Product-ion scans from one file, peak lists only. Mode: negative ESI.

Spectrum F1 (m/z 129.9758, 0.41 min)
61.9885	999
129.9759	47

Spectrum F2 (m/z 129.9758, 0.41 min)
61.9884	999
129.9759	56
58.0299	42
88.0404	37

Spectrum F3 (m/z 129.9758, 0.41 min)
61.9885	999
58.0299	92
88.0404	78
129.9760	54

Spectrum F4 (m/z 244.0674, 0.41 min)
61.9885	999
202.0788	126

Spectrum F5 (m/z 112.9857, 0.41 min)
44.9982	999
112.9859	165
41.9985	145
85.0294	61

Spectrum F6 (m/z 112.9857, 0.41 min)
44.9983	999
112.9858	171
41.9986	156
85.0295	89

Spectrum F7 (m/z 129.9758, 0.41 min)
129.9758	999

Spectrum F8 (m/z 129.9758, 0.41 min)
61.9884	999
129.9758	60

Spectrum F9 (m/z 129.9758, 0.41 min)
61.9884	999
129.9758	58

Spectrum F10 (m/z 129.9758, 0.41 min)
61.9884	999
129.9759	61

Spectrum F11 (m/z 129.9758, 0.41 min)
61.9884	999
129.9758	51

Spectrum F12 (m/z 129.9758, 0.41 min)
61.9885	999
129.9760	63

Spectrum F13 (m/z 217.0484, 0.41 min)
217.0474	999
181.0718	716

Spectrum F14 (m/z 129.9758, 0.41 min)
61.9884	999
129.9758	47
88.0404	20
58.0299	18

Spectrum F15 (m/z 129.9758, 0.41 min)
61.9885	999
129.9759	54

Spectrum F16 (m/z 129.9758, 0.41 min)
61.9884	999
58.0299	57
129.9759	48
88.0404	44

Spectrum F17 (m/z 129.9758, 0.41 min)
61.9885	999
58.0299	136
88.0405	108
129.9761	56

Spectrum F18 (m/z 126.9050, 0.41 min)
119.9470	999
121.9441	337
92.9280	248
94.9251	173
102.9568	148
126.9050	143
120.0316	104
80.0016	71
112.9856	47
104.9539	46

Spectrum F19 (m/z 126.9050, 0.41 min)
126.9052	999
82.9461	84

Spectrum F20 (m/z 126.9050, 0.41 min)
126.9052	999
82.9461	167

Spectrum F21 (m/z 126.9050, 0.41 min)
126.9052	999
126.9648	709

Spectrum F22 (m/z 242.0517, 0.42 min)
146.9660	999
202.0788	246
119.9470	226
181.0717	75
121.9441	72
217.0484	66
129.9758	65
231.9435	58
145.9631	49
92.9280	43

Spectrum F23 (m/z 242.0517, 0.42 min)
61.9884	999
202.0788	221

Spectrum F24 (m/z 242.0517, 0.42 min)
61.9884	999
202.0788	218

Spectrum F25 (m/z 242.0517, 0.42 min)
61.9884	999
202.0788	247

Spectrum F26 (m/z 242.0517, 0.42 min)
61.9884	999
202.0788	223

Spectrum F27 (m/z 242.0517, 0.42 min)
61.9884	999
202.0788	244

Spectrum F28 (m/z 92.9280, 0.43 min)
92.9280	999
65.0145	42

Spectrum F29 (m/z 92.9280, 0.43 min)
92.9281	999
65.0146	41

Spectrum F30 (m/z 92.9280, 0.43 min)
92.9281	999
65.0146	46

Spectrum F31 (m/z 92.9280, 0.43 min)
92.9281	999
93.0207	219

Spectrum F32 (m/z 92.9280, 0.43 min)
92.9280	999
93.0206	286

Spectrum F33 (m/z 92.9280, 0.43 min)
92.9281	999
65.0145	110

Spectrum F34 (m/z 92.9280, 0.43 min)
92.9280	999
65.0145	143

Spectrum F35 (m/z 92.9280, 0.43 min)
92.9281	999
65.0146	176

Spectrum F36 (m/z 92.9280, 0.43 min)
92.9280	999
65.0146	261

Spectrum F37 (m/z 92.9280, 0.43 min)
92.9281	999
93.0206	222
93.0098	35

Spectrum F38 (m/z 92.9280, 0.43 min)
92.9281	999
93.0207	227
93.0099	32

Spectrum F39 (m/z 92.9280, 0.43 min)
92.9282	999
93.0207	226
93.0098	39

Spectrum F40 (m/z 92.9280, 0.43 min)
92.9281	999
93.0207	266
93.0098	42

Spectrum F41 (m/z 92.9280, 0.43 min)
92.9281	999
93.0207	205

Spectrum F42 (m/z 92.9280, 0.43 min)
92.9281	999
93.0207	250

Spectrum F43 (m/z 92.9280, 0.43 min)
92.9281	999
93.0207	494
93.0097	84

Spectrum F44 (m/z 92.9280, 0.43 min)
92.9281	999
93.0207	702
93.0098	106

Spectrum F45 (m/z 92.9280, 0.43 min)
92.9280	999
93.0207	966
93.0097	156

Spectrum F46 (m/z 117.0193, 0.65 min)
117.0193	999
113.0245	216

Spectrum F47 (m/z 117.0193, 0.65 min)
117.0195	999
73.0295	782

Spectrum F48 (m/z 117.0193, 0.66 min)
117.0195	999
73.0295	734

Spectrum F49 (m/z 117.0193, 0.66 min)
73.0295	999
117.0195	597

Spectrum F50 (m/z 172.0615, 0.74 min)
172.0615	999
169.0618	363
168.0667	334

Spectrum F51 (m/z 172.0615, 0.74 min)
172.0615	999
130.0510	438

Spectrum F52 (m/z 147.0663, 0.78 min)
147.0663	999

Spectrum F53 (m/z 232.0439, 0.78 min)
146.9660	999
202.0788	667
181.0717	327
119.9470	266
147.0663	217
232.0438	119
145.9631	111
203.0821	105
217.0484	100
121.9441	84

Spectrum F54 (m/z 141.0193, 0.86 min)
141.0195	999
97.0296	369

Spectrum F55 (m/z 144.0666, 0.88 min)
144.0667	999

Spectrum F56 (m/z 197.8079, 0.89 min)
197.8079	999
162.8390	350
151.0611	300

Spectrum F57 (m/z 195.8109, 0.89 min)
195.8109	999

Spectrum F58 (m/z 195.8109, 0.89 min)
195.8111	999
160.8422	493

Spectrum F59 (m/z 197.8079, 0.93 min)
197.8079	999
195.8109	664

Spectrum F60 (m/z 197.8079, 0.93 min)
197.8079	999
162.8390	329
160.8421	128

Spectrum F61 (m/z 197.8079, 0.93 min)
197.8080	999
162.8392	366

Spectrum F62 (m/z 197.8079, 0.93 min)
197.8081	999
162.8392	353

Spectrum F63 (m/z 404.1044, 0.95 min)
404.1044	999

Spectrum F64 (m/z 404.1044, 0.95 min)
61.9885	999
404.1046	153
202.0788	92

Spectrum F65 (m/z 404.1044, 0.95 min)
61.9884	999
404.1044	154
202.0788	93

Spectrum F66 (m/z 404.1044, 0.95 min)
61.9885	999
404.1051	159
202.0788	107

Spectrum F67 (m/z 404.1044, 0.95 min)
61.9884	999
404.1045	152
202.0788	84

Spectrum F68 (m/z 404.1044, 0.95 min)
61.9884	999
404.1041	138
202.0788	66

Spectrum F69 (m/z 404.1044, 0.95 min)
61.9884	999
404.1045	146
202.0788	79

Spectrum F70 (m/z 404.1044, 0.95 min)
61.9884	999
404.1044	146
202.0788	71

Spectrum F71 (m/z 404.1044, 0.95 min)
61.9885	999
404.1049	157
202.0788	74

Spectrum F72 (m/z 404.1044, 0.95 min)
61.9885	999
404.1049	146
202.0788	82

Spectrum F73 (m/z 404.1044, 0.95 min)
61.9884	999
404.1044	147
202.0788	73

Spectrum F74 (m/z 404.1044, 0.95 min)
61.9884	999
404.1045	143
202.0788	82

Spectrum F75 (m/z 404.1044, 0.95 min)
61.9884	999
404.1046	156
202.0788	86

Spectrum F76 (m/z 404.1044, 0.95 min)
61.9884	999
404.1045	133

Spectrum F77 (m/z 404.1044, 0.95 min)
61.9885	999
404.1048	139

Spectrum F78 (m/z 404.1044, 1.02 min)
61.9885	999
404.1050	140

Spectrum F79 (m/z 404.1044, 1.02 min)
61.9884	999
404.1045	129

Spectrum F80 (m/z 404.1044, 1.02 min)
61.9885	999
404.1048	124

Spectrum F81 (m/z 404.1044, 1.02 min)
61.9885	999
404.1046	133

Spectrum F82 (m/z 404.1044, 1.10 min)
61.9885	999
404.1049	110

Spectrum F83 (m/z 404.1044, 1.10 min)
61.9885	999
404.1056	118

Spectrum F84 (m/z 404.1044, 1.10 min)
61.9884	999
404.1046	118

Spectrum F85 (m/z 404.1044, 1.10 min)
61.9884	999
404.1044	120

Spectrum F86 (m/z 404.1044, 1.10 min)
61.9884	999
404.1045	124

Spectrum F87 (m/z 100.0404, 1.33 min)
99.9259	999

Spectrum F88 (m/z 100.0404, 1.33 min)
99.9258	999

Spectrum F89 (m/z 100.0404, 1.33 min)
99.9258	999

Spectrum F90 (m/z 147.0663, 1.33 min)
147.0663	999

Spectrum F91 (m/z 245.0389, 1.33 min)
245.0391	999

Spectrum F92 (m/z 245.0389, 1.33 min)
61.9885	999
245.0396	392
160.0616	290
59.0139	179
202.0788	118

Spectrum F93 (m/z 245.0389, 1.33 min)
61.9885	999
245.0394	323
160.0616	280
59.0139	185
202.0788	138

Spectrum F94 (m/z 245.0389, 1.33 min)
61.9885	999
245.0399	333
160.0616	268
59.0139	161
202.0788	87

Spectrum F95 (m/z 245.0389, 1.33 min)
61.9885	999
245.0398	323
160.0616	267
59.0139	172
202.0788	115

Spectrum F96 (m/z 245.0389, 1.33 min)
61.9886	999
245.0403	314
160.0619	270
59.0140	155
202.0788	97

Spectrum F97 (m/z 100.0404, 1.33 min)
100.0404	999

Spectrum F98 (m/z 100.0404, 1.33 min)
100.0405	999
73.0296	306

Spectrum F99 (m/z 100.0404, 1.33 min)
100.0404	999
73.0295	575

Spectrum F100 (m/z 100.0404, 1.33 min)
100.0405	999
73.0296	556
